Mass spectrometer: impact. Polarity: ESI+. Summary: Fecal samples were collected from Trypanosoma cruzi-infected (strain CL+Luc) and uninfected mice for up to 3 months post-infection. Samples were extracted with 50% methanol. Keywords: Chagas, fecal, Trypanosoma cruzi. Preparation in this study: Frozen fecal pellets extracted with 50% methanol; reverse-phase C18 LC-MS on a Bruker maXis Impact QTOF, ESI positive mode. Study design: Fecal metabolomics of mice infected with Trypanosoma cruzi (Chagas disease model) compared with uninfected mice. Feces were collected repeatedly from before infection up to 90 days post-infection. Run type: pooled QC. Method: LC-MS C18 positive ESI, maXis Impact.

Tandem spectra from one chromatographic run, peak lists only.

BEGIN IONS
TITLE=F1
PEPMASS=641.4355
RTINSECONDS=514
117.095 62
171.016 35
175.140 35
176.141 22
233.184 34
313.198 36
332.098 19
389.256 20
391.303 26
641.438 999
END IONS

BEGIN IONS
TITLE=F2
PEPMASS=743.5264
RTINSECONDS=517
117.094 845
157.126 658
175.134 849
389.256 849
438.288 999
447.292 891
467.316 833
505.336 691
621.423 754
679.452 595
END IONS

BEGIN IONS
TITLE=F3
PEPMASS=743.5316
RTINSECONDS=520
115.080 894
117.097 709
175.136 777
380.248 806
389.259 705
409.267 919
438.287 999
447.297 802
525.357 697
737.510 789
END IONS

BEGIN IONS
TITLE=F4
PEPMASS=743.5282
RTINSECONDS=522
117.095 999
157.110 690
175.136 753
389.254 674
447.294 670
467.815 749
496.332 824
505.343 801
679.464 820
737.507 670
END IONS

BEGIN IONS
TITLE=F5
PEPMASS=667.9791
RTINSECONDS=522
117.097 619
175.137 999
447.289 363
END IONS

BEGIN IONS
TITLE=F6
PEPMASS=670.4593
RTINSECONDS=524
117.095 80
175.138 56
233.176 51
389.253 33
447.293 37
670.457 999
END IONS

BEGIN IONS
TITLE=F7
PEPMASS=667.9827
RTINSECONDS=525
87.050 459
117.094 999
175.139 708
186.125 487
233.178 407
291.218 280
503.320 273
554.380 358
END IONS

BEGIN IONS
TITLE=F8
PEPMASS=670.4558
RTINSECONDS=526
117.095 60
157.109 23
175.136 73
186.129 23
233.180 23
505.332 22
507.441 27
508.439 22
563.374 22
670.459 999
END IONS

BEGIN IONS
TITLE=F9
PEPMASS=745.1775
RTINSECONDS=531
117.096 201
175.137 140
409.268 214
438.289 202
447.292 174
467.311 288
505.337 143
563.376 143
679.461 157
745.184 999
END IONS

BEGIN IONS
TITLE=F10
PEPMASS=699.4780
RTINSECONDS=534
99.086 36
115.083 41
117.097 135
175.139 36
233.193 37
695.965 59
696.215 103
696.484 97
699.478 999
END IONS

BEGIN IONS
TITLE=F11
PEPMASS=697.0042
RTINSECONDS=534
117.096 999
175.137 745
233.181 516
402.769 301
487.329 357
505.330 321
695.481 420
END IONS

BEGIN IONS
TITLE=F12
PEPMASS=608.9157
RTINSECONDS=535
87.049 999
157.128 372
203.137 381
359.213 381
588.388 726
588.888 618
END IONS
